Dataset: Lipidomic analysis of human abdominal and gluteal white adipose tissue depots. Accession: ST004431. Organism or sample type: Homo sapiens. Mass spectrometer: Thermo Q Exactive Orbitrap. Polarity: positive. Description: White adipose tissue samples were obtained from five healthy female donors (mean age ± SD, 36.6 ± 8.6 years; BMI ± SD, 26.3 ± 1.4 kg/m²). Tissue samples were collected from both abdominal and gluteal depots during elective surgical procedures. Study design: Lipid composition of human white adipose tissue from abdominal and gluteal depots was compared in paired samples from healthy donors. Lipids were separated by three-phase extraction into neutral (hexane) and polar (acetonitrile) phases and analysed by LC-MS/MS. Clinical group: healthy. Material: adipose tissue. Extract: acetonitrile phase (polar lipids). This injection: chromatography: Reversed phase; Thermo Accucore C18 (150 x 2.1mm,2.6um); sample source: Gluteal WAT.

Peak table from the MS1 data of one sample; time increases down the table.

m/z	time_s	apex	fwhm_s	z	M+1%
663.8562	1956	1.8e5	11	-	-
966.7838	1956	1.8e5	11	-	-
342.3737	1956	1.7e5	531	-	-
1059.7924	1956	1.6e5	13	-	-
261.1108	1956	1.5e5	120	-	-
294.2409	1956	1.5e5	69	-	-
1168.7474	1956	1.5e5	11	-	-
311.2570	1956	1.5e5	724	-	-
651.3362	1956	1.4e5	196	-	-
258.1365	1956	1.4e5	215	-	-
623.3051	1956	1.2e5	194	-	-
289.1782	1956	9.9e4	345	-	-
319.2251	1956	9.0e4	353	-	-
371.3273	1956	8.7e4	783	-	-
273.1678	1958	6.3e5	29	-	-
460.9251	1958	6.0e5	13	-	-
528.9128	1958	5.0e5	11	-	-
771.3535	1958	4.4e5	8	-	-
351.0999	1958	3.9e5	43	1	24
596.9002	1958	3.5e5	13	-	-
664.8873	1958	3.4e5	11	-	-
778.8389	1958	3.4e5	8	-	-
542.9288	1958	3.3e5	13	-	-
765.8378	1958	3.2e5	13	-	-
474.9409	1958	3.2e5	16	-	-
732.8747	1958	3.1e5	11	-	-
812.8327	1958	2.8e5	11	-	-
610.9159	1958	2.8e5	13	-	-
800.8624	1958	2.7e5	11	-	-
744.8457	1958	2.6e5	8	-	-
678.9029	1958	2.5e5	13	-	-
392.9374	1958	2.5e5	13	-	-
406.9533	1958	2.2e5	16	-	-
914.8150	1958	2.2e5	8	-	-
846.8266	1958	2.2e5	11	-	-
746.8906	1958	2.1e5	13	-	-
901.8124	1958	2.1e5	11	-	-
257.1366	1958	2.0e5	24	-	-
868.8526	1958	1.7e5	8	-	-
261.1312	1958	1.4e5	14	-	-
271.1888	1958	1.3e5	27	-	-
814.8773	1958	1.3e5	11	-	-
1127.7788	1958	1.2e5	11	-	-
751.8643	1958	1.2e5	8	-	-
315.1785	1958	1.2e5	19	-	-
457.2759	1958	1.1e5	122	-	-
936.8382	1958	1.0e5	11	-	-
291.1951	1958	9.4e4	1109	-	-
331.2097	1958	9.4e4	19	-	-
564.3604	1958	8.7e4	16	-	-
305.1584	1958	8.5e4	14	-	-
301.1625	1958	7.3e4	27	-	-
362.2264	1958	6.7e4	19	-	-
640.8341	1961	6.4e5	13	-	-
650.8511	1961	5.9e5	13	-	-
718.8387	1961	5.4e5	16	-	-
708.8214	1961	4.8e5	13	-	-
786.8262	1961	4.1e5	11	-	-
854.8130	1961	3.9e5	11	-	-
912.7832	1961	3.5e5	13	-	-
922.8006	1961	2.9e5	11	-	-
980.7705	1961	2.9e5	11	-	-
990.7884	1961	2.7e5	11	-	-
259.1521	1961	2.7e5	21	-	-
880.8210	1961	2.6e5	11	-	-
310.9133	1961	2.5e5	11	-	-
1048.7580	1961	2.3e5	11	-	-
399.1789	1961	2.2e5	16	-	-
255.9784	1961	2.2e5	11	-	-
875.8114	1961	2.1e5	8	-	-
304.1549	1961	1.9e5	488	-	-
807.8235	1961	1.8e5	8	-	-
459.9411	1961	1.8e5	8	-	-
257.1476	1961	1.8e5	13	-	-
909.8024	1961	1.7e5	11	-	-
1116.7446	1961	1.5e5	11	-	-
773.8291	1961	1.4e5	11	2	66
317.1155	1961	1.4e5	45	-	-
1004.8288	1961	1.4e5	11	-	-
739.8353	1961	1.3e5	14	-	-
255.2198	1961	1.2e5	13	-	-
264.9286	1961	9.7e4	16	-	-
776.8088	1964	5.2e5	13	-	-
272.9450	1964	4.2e5	25	-	-
844.7960	1964	3.8e5	13	-	-
408.9204	1964	3.0e5	24	-	-
340.9324	1964	2.2e5	27	-	-
476.9082	1964	2.1e5	22	-	-
680.8699	1964	1.5e5	16	-	-
884.8331	1964	8.1e4	13	-	-
612.8830	1966	1.7e5	19	-	-
748.8574	1966	1.1e5	16	-	-
816.8452	1966	1.0e5	16	-	-
314.0982	1966	9.8e4	11	-	-
292.1720	1966	9.3e4	16	-	-
252.1603	1966	7.7e4	33	-	-
760.5869	1966	6.1e4	36	-	-
544.8956	1969	1.9e5	22	-	-
822.8014	1969	7.3e4	11	-	-
782.7675	1969	6.4e4	11	-	-
252.1239	1969	5.7e4	33	-	-
918.7414	1969	5.4e4	11	-	-
442.8282	1972	2.3e5	19	-	-
510.8161	1972	1.7e5	16	-	-
414.8776	1972	1.6e5	19	-	-
578.8037	1972	1.4e5	19	-	-
482.8654	1972	1.3e5	22	1	18
254.1395	1972	1.2e5	41	-	-
550.8529	1972	1.2e5	19	-	-
646.7898	1972	1.1e5	16	-	-
618.8401	1972	9.4e4	17	-	-
714.7788	1972	9.4e4	14	-	-
686.8274	1972	9.0e4	14	-	-
754.8141	1972	8.0e4	14	-	-
255.0638	1972	4.5e4	22	-	-
638.2061	1972	4.0e4	30	-	-
458.8024	1972	3.6e4	14	-	-
682.4328	1972	3.5e4	38	-	-
358.8549	1972	3.3e4	19	-	-
385.8740	1972	3.3e4	19	-	-
656.0166	1972	3.2e4	30	-	-
341.9338	1972	2.8e4	14	-	-
522.9011	1972	2.6e4	14	-	-
317.8865	1972	2.5e4	16	-	-
268.1354	1972	2.4e4	14	-	-
306.8526	1974	3.4e5	22	-	-
374.8403	1974	2.1e5	22	-	-
492.8858	1974	1.5e5	22	-	-
566.8301	1974	1.1e5	19	-	-
560.8730	1974	1.0e5	27	-	-
516.7728	1974	7.0e4	14	-	-
628.8602	1974	6.7e4	25	-	-
702.8046	1974	6.4e4	16	-	-
652.7483	1974	5.6e4	11	-	-
556.8100	1974	5.3e4	16	-	-
622.8965	1974	5.2e4	74	-	-
624.7969	1974	5.2e4	14	-	-
770.7935	1974	4.9e4	14	-	-
655.8163	1974	4.6e4	25	-	-
708.7616	1974	4.2e4	14	-	-
673.6274	1974	4.2e4	36	-	-
692.7838	1974	4.1e4	11	-	-
682.2321	1974	3.8e4	30	-	-
584.7605	1974	3.7e4	11	-	-
593.7132	1974	3.6e4	52	-	-
644.9097	1974	3.6e4	44	-	-
674.8547	1974	3.3e4	11	-	-
454.9135	1974	3.1e4	17	-	-
717.4530	1974	3.0e4	63	-	-
308.8484	1974	2.9e4	14	-	-
284.8707	1977	2.6e5	30	-	-
346.8895	1977	1.7e5	25	1	13
498.8425	1977	1.4e5	25	-	-
426.8027	1977	9.5e4	19	-	-
420.8345	1977	8.2e4	19	-	-
488.8221	1977	7.5e4	16	-	-
448.7848	1977	6.8e4	16	-	-
572.7870	1977	6.1e4	19	-	-
322.8266	1977	5.5e4	19	-	-
640.7744	1977	5.1e4	17	-	-
664.8228	1977	5.0e4	41	-	-
606.8670	1977	4.2e4	19	-	-
615.7261	1977	4.2e4	93	-	-
615.5588	1977	3.8e4	49	3	82
664.6214	1977	3.8e4	30	-	-
390.8143	1977	3.7e4	16	-	-
717.6534	1977	3.5e4	49	-	-
735.0639	1977	3.5e4	19	-	-
700.0433	1977	3.2e4	25	-	-
744.0693	1977	3.1e4	25	-	-
652.2472	1977	3.0e4	77	-	-
524.7730	1977	2.9e4	14	-	-
528.8569	1977	2.8e4	14	-	-
494.7775	1977	2.8e4	11	-	-
514.8165	1977	2.6e4	14	-	-
255.1225	1977	2.0e4	14	-	-
430.8548	1980	1.9e5	27	-	-
278.9017	1980	1.6e5	33	1	15
404.8206	1980	1.1e5	22	-	-
352.8460	1980	1.1e5	25	-	-
504.7994	1980	8.5e4	25	-	-
538.8793	1980	5.9e4	33	-	-
510.7558	1980	5.0e4	22	-	-
270.9719	1980	4.8e4	33	-	-
637.5722	1980	4.1e4	33	-	-
630.4018	1980	4.0e4	60	-	-
680.8110	1980	3.7e4	19	-	-
578.7435	1980	3.5e4	16	-	-
690.8332	1980	3.3e4	60	-	-
696.7890	1980	3.2e4	19	-	-
744.2701	1980	3.1e4	11	-	-
752.6742	1980	3.0e4	47	-	-
630.5681	1980	3.0e4	49	-	-
460.8701	1980	3.0e4	14	-	-
404.8079	1980	2.9e4	22	-	-
488.7734	1980	2.7e4	22	-	-
386.9263	1980	2.7e4	17	-	-
646.7314	1980	2.6e4	11	-	-
622.7296	1980	2.5e4	19	3	179
262.8888	1983	1.9e5	38	-	-
436.8113	1983	1.2e5	30	-	-
382.8383	1983	9.3e4	27	-	-
476.8487	1983	8.1e4	33	-	-
330.8638	1983	6.0e4	27	-	-
482.8055	1983	5.5e4	27	-	-
612.8234	1983	4.5e4	22	-	-
593.5456	1983	4.4e4	25	-	-
608.2211	1983	4.2e4	41	-	-
446.8288	1983	3.4e4	30	-	-
618.7796	1983	3.3e4	25	-	-
300.8448	1983	2.8e4	25	-	-
584.6988	1983	2.6e4	16	-	-
579.2047	1983	2.6e4	25	-	-
318.9385	1983	2.5e4	22	-	-
502.7902	1983	2.5e4	11	-	-
392.8832	1983	2.4e4	11	-	-
764.7753	1983	2.2e4	11	-	-
452.7853	1983	2.2e4	14	-	-
761.6810	1983	2.1e4	16	-	-
408.8610	1985	7.7e4	38	-	-
470.8921	1985	7.4e4	38	-	-
544.8363	1985	6.0e4	27	-	-
540.7350	1985	3.3e4	22	-	-
562.7167	1985	2.8e4	19	-	-
702.7446	1985	2.5e4	14	-	-
442.7659	1985	2.5e4	14	-	-
322.9344	1985	2.4e4	22	-	-
252.2042	1985	1.9e4	27	-	-
420.7846	1988	7.2e4	46	-	-
566.7700	1988	5.0e4	66	-	-
414.8176	1988	4.2e4	25	-	-
634.7581	1988	3.1e4	30	-	-
440.8724	1988	2.9e4	27	-	-
518.7523	1988	2.5e4	38	-	-
416.8147	1988	2.0e4	16	-	-
402.9037	1991	1.1e5	68	-	-
300.0251	1991	5.1e4	46	-	-
674.7914	1991	3.1e4	52	-	-
420.9015	1991	3.0e4	30	-	-
586.3765	1991	2.8e4	33	-	-
601.2178	1991	2.8e4	30	-	-
417.8481	1991	2.7e4	46	-	-
572.7264	1991	2.3e4	19	-	-
647.2120	1991	2.3e4	19	-	-
360.8935	1991	2.3e4	41	-	-
761.4795	1991	2.2e4	22	-	-
496.7708	1991	2.1e4	22	-	-
680.7488	1991	2.1e4	25	-	-
498.7823	1994	6.4e4	66	-	-
326.9860	1994	5.7e4	68	-	-
398.8029	1994	5.7e4	58	-	-
637.7387	1994	3.9e4	74	-	-
400.9300	1994	3.9e4	44	-	-
376.8213	1994	3.5e4	68	-	-
600.8505	1994	3.0e4	63	-	-
341.8622	1994	3.0e4	103	-	-
628.7404	1994	2.7e4	63	-	-
384.7972	1994	2.6e4	44	-	-
608.0540	1994	2.5e4	19	-	-
696.4404	1994	2.4e4	25	-	-
379.9376	1994	2.3e4	41	-	-
394.9737	1994	2.1e4	41	-	-
627.5414	1994	2.1e4	49	-	-
336.9128	1994	2.0e4	25	-	-
538.8189	1996	5.1e4	57	-	-
313.9114	1996	4.2e4	44	-	-
340.8733	1996	2.6e4	33	-	-
280.9940	1996	2.5e4	41	-	-
458.8613	1996	2.3e4	38	-	-
522.8403	1996	2.3e4	38	-	-
264.9674	1996	2.2e4	49	-	-
394.8320	1996	1.8e4	11	-	-
332.9416	1996	1.8e4	22	-	-
278.8536	1996	1.7e4	41	-	-
334.9158	1999	1.2e5	82	-	-
430.7941	1999	1.0e5	85	-	-
307.9549	1999	5.1e4	55	-	-
381.8995	1999	4.3e4	58	-	-
373.9693	1999	2.4e4	33	-	-
300.2625	1999	1.9e4	22	-	-
601.0508	2002	4.0e4	55	-	-
284.9389	2002	3.9e4	74	-	-
292.9430	2002	3.7e4	60	-	-
357.9560	2002	3.3e4	79	-	-
623.2309	2002	3.0e4	36	-	-
659.5852	2002	2.6e4	33	-	-
351.9871	2002	2.5e4	25	-	-
530.8888	2002	2.4e4	36	-	-
743.8684	2002	2.4e4	14	-	-
371.8659	2002	2.1e4	22	-	-
822.7589	2002	1.7e4	38	-	-
464.8747	2005	6.8e4	68	-	-
532.8624	2005	5.5e4	57	-	-
358.8830	2005	3.4e4	63	-	-
266.9282	2005	3.3e4	93	-	-
315.9089	2005	3.0e4	71	-	-
612.7590	2005	2.4e4	85	-	-
437.9136	2005	2.3e4	33	-	-
600.7879	2005	2.2e4	44	-	-
354.9377	2005	2.1e4	41	-	-
586.8024	2005	2.1e4	22	-	-
736.7639	2005	2.0e4	30	-	-
615.3921	2005	2.0e4	22	-	-
414.8973	2005	1.9e4	33	-	-
332.2072	2005	1.8e4	22	-	-
436.8799	2007	2.6e4	30	-	-
257.9779	2007	2.0e4	30	-	-
338.9247	2007	1.9e4	27	-	-
340.2604	2007	1.8e4	25	-	-
456.9444	2010	3.9e4	60	-	-
546.8663	2010	3.2e4	74	-	-
316.9295	2010	2.8e4	55	-	-
370.9158	2010	2.7e4	63	-	-
436.9298	2010	2.5e4	33	-	-
279.0331	2010	2.5e4	74	-	-
668.7760	2010	2.4e4	49	-	-
368.2653	2010	2.4e4	19	-	-
335.0336	2010	2.3e4	33	-	-
335.9170	2010	2.2e4	36	-	-
463.8909	2010	2.1e4	33	-	-
410.9512	2013	3.1e4	97	-	-
376.8721	2013	2.8e4	71	-	-
347.8996	2013	2.7e4	82	-	-
459.8481	2013	2.7e4	46	-	-
670.5638	2013	2.3e4	95	-	-
616.7671	2013	2.2e4	36	-	-
367.9648	2016	4.1e4	79	-	-
348.9331	2016	3.6e4	84	-	-
527.8348	2016	2.4e4	38	-	-
651.3370	2016	1.9e4	19	-	-
645.0769	2018	4.1e4	66	-	-
273.1337	2018	2.1e4	85	-	-
447.7845	2018	2.1e4	52	-	-
503.3788	2018	1.8e4	33	-	-
440.8724	2018	1.8e4	19	-	-
630.2339	2021	3.8e4	71	-	-
684.7543	2021	2.4e4	47	-	-
346.2235	2021	2.1e4	33	-	-
684.6144	2021	2.0e4	41	-	-
482.4068	2021	1.8e4	16	-	-
445.9611	2024	2.3e4	57	-	-
325.9176	2024	2.2e4	49	-	-
752.7418	2024	2.0e4	49	-	-
385.9034	2026	4.1e4	82	-	-
486.8087	2026	3.8e4	60	-	-
615.8932	2026	2.3e4	19	-	-
508.7987	2026	2.1e4	54	-	-
594.8336	2026	2.0e4	46	-	-
540.9094	2026	2.0e4	38	-	-
360.2388	2026	1.9e4	19	-	-
416.3182	2026	1.8e4	14	-	-
296.2081	2026	1.7e4	19	-	-
542.8234	2029	2.5e4	46	-	-
306.8725	2029	2.0e4	19	-	-
655.5728	2029	2.0e4	35	-	-
303.9395	2029	1.6e4	16	-	-
678.7979	2032	3.1e4	84	-	-
331.0031	2032	2.8e4	57	-	-
354.8859	2032	2.3e4	63	-	-
312.2259	2032	2.0e4	19	-	-
279.1964	2032	1.9e4	19	-	-
288.8617	2032	1.9e4	19	-	-
339.2542	2032	1.8e4	19	-	-
298.2021	2032	1.8e4	71	-	-
262.1658	2032	1.6e4	25	-	-
527.8700	2035	2.7e4	38	-	-
292.9865	2037	2.2e4	74	-	-
286.2021	2037	2.1e4	30	-	-
340.2602	2037	2.0e4	38	-	-
257.1005	2037	1.9e4	38	-	-
698.5952	2037	1.7e4	27	-	-
659.7519	2040	2.3e4	46	-	-
418.3176	2040	1.8e4	25	-	-
376.2343	2040	1.7e4	11	-	-
384.7972	2040	1.7e4	11	-	-
388.2701	2043	2.0e4	62	-	-
470.8230	2046	2.4e4	70	-	-
318.1918	2046	2.2e4	76	-	-
598.5061	2046	2.0e4	36	-	-
446.8287	2046	1.8e4	14	-	-
252.2042	2046	1.7e4	25	-	-
639.7740	2048	2.2e4	30	-	-
526.4327	2048	2.1e4	52	-	-
633.8174	2054	2.1e4	65	-	-
674.7890	2054	1.7e4	35	-	-
368.2651	2057	2.1e4	27	-	-
360.2388	2059	2.1e4	30	-	-
280.2127	2059	1.9e4	82	-	-
357.8542	2059	1.9e4	27	-	-
259.1185	2059	1.8e4	41	-	-
518.4334	2062	2.5e4	62	-	-
318.2283	2065	2.1e4	73	-	-
400.2552	2065	1.8e4	19	-	-
637.5712	2070	2.6e4	27	-	-
314.1968	2070	2.1e4	90	-	-
460.3281	2070	2.0e4	29	-	-
337.2363	2070	2.0e4	54	-	-
275.2010	2070	1.9e4	27	-	-
822.7581	2070	1.8e4	30	-	-
300.2622	2070	1.8e4	21	-	-
384.7968	2070	1.8e4	19	-	-
356.2791	2073	2.1e4	48	-	-
758.7570	2073	1.7e4	21	-	-
645.0762	2078	2.4e4	37	-	-
285.1334	2078	1.9e4	19	-	-
401.1760	2081	2.0e4	40	-	-
475.3108	2081	1.7e4	11	-	-
462.3309	2083	2.5e4	35	-	-
328.0822	2083	2.0e4	16	-	-
